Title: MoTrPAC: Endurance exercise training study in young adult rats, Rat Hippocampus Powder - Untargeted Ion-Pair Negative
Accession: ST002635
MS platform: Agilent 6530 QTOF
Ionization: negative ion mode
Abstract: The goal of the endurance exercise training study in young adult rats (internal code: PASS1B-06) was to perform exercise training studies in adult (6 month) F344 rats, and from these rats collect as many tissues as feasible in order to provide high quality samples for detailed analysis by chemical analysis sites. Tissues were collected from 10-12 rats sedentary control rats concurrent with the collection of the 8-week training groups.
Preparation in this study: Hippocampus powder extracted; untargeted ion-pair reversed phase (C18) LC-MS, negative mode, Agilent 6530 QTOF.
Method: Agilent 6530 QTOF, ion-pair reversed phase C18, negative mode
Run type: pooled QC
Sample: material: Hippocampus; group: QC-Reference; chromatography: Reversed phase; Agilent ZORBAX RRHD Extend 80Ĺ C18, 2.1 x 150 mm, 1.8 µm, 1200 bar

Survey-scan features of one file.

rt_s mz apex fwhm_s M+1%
467 702.999 8.3e2 10 -
468 589.977 1.5e3 23 -
468 425.973 1.3e3 16 -
468 583.960 1.1e3 15 -
468 607.955 9.7e2 10 -
468 457.149 9.3e2 19 -
468 510.951 9.2e2 8 -
469 507.974 1.7e3 16 -
469 472.003 9.4e2 15 -
469 474.974 9.2e2 17 -
469 631.967 9.1e2 21 -
470 219.979 9.1e2 7 -
470 423.999 8.6e2 15 -
472 606.988 8.3e2 8 -
473 509.018 9.3e2 10 -
473 606.978 9.1e2 9 -
474 408.007 2.6e3 9 -
474 345.011 2.0e3 9 -
474 754.023 1.3e3 7 -
474 423.970 8.5e2 9 -
475 669.044 2.9e3 6 -
475 323.029 2.3e3 8 19
475 420.998 1.1e3 9 -
475 501.958 1.0e3 16 -
475 530.998 1.0e3 8 -
475 993.079 8.7e2 5 -
475 1015.065 8.6e2 5 -
476 427.015 1.5e3 7 -
476 492.985 1.2e3 10 -
478 474.970 8.4e2 9 -
481 671.074 1.1e3 7 -
482 695.087 2.4e3 5 -
482 376.120 1.2e3 5 -
483 710.098 2.1e3 6 -
483 732.080 1.2e3 6 -
483 432.021 9.8e2 8 -
484 362.051 1.8e3 6 -
484 483.962 9.9e2 27 -
484 565.966 8.6e2 15 -
487 425.971 8.8e2 21 -
491 547.988 1.0e3 18 -
495 243.900 1.3e3 9 -
495 374.992 8.5e2 5 -
498 539.000 8.6e2 8 -
501 225.926 1.0e3 19 -
501 482.982 8.6e2 13 -
502 669.005 9.5e2 32 -
502 592.950 8.7e2 13 -
503 389.999 1.1e3 6 -
504 465.986 1.3e3 18 -
508 545.014 9.4e2 34 -
509 132.924 1.2e3 35 -
512 970.033 2.9e3 7 29
512 608.030 2.5e3 7 30
512 504.045 2.3e3 7 -
512 600.987 2.2e3 10 -
512 794.060 2.1e3 7 56
512 614.046 1.9e3 7 -
512 453.015 1.6e3 8 -
512 707.136 1.5e3 7 -
512 815.094 1.4e3 6 -
512 797.103 1.3e3 5 -
512 985.998 1.0e3 9 -
512 731.088 9.0e2 6 -
512 589.024 9.0e2 8 -
512 1007.976 8.6e2 7 -
512 838.017 8.5e2 8 -
513 361.075 2.7e3 7 -
513 1055.199 2.7e3 5 36
513 535.018 2.6e3 9 -
513 1077.182 2.4e3 5 -
513 730.120 2.2e3 6 -
513 813.070 2.2e3 7 -
513 1099.163 2.2e3 5 -
513 791.086 2.0e3 6 -
513 816.044 2.0e3 7 -
513 1106.125 2.0e3 5 36
513 1163.103 1.8e3 7 66
513 1100.116 1.8e3 4 -
513 819.085 1.7e3 7 52
513 822.060 1.6e3 10 -
513 586.048 1.6e3 6 -
513 1185.091 1.6e3 7 58
513 537.994 1.5e3 10 -
513 611.005 1.5e3 7 -
513 690.033 1.4e3 7 -
513 529.003 1.3e3 10 -
513 461.997 1.1e3 8 -
513 1055.014 1.1e3 6 -
513 1191.099 1.0e3 6 -
513 622.971 9.5e2 6 -
513 1122.090 9.0e2 6 -
514 526.027 3.0e3 7 -
514 1078.130 2.8e3 8 56
514 409.051 2.7e3 7 -
514 617.021 1.7e3 8 -
514 587.148 1.2e3 5 -
514 835.055 1.2e3 7 -
514 901.022 9.7e2 8 -
514 696.048 8.7e2 9 -
514 770.941 8.6e2 11 -
515 879.039 2.1e3 7 24
515 1096.287 1.9e3 10 42
515 444.027 1.8e3 8 -
515 368.038 1.8e3 9 -
515 509.991 9.7e2 15 -
515 920.032 8.5e2 9 -
516 685.966 1.6e3 10 -
516 871.885 9.1e2 7 -
516 812.218 9.1e2 10 -
517 425.971 9.3e2 21 -
520 358.198 1.0e3 30 -
521 143.992 9.5e2 20 -
522 116.929 1.8e3 11 -
522 465.985 1.2e3 15 -
524 225.926 8.6e2 5 -
525 982.013 9.1e2 6 -
526 469.028 9.9e2 22 -
527 401.897 8.3e2 16 -
528 587.004 1.4e3 19 -
528 299.006 9.6e2 30 -
530 425.975 9.3e2 11 -
530 346.297 8.7e2 17 -
531 463.012 1.6e3 27 -
531 510.949 8.8e2 4 -
538 243.900 8.9e2 21 -
539 161.914 9.9e2 35 -
542 940.202 1.5e3 6 55
542 963.179 9.3e2 4 -
543 844.360 3.1e3 9 42
543 756.052 2.3e3 11 -
543 671.076 2.2e3 10 -
543 734.068 2.2e3 12 68
543 847.046 1.8e3 10 -
543 959.206 1.6e3 9 69
543 651.095 1.4e3 8 -
543 802.311 1.3e3 8 -
543 731.104 1.1e3 8 -
543 737.025 8.9e2 7 -
544 762.067 2.8e3 11 31
544 950.193 2.5e3 5 75
544 672.073 1.6e3 8 37
544 932.023 1.3e3 11 -
544 947.185 1.3e3 4 -
544 57.977 8.4e2 5 -
545 733.051 2.0e3 7 -
545 753.079 1.6e3 9 -
545 939.705 1.6e3 5 -
545 961.187 1.5e3 7 76
545 972.175 1.2e3 8 75
545 810.339 9.0e2 11 -
546 958.206 3.1e3 9 -
546 667.065 3.0e3 8 25
546 1062.019 2.9e3 3 -
546 996.009 2.5e3 4 -
546 955.971 2.0e3 4 -
546 1002.170 1.7e3 10 47
546 678.093 1.6e3 10 -
546 739.025 1.2e3 6 -
546 926.006 9.1e2 9 -
546 755.035 8.4e2 10 -
547 817.162 2.3e3 7 57
547 826.108 1.4e3 7 47
547 1166.278 1.2e3 5 -
547 661.125 1.2e3 6 -
547 736.029 9.1e2 9 -
548 576.106 1.8e3 8 -
548 1188.251 1.2e3 4 -
548 841.029 1.2e3 11 35
549 598.086 1.4e3 4 -
550 117.019 1.5e3 5 -
551 1038.016 9.9e2 5 -
554 844.161 1.4e3 6 -
554 799.090 1.1e3 7 -
555 651.116 3.2e3 5 -
555 862.153 1.5e3 6 43
555 736.095 9.8e2 8 31
555 822.181 9.5e2 5 -
556 866.145 1.1e3 6 -
556 536.067 1.1e3 7 -
557 463.012 8.6e2 15 -
560 698.118 1.1e3 6 34
560 143.991 9.9e2 10 -
561 604.069 2.6e3 7 -
561 883.237 1.4e3 7 48
562 756.984 2.3e3 6 -
562 622.068 1.7e3 6 -
562 841.963 1.6e3 6 -
562 663.014 1.4e3 6 -
563 1197.050 1.9e3 6 46
563 665.987 1.3e3 6 -
563 961.954 8.3e2 6 -
564 882.988 3.1e3 8 -
564 922.075 1.3e3 5 -
564 727.981 1.2e3 6 -
564 729.007 1.2e3 11 -
564 933.067 1.2e3 4 95
564 607.545 1.1e3 6 -
564 609.013 1.0e3 7 -
564 876.972 9.5e2 6 -
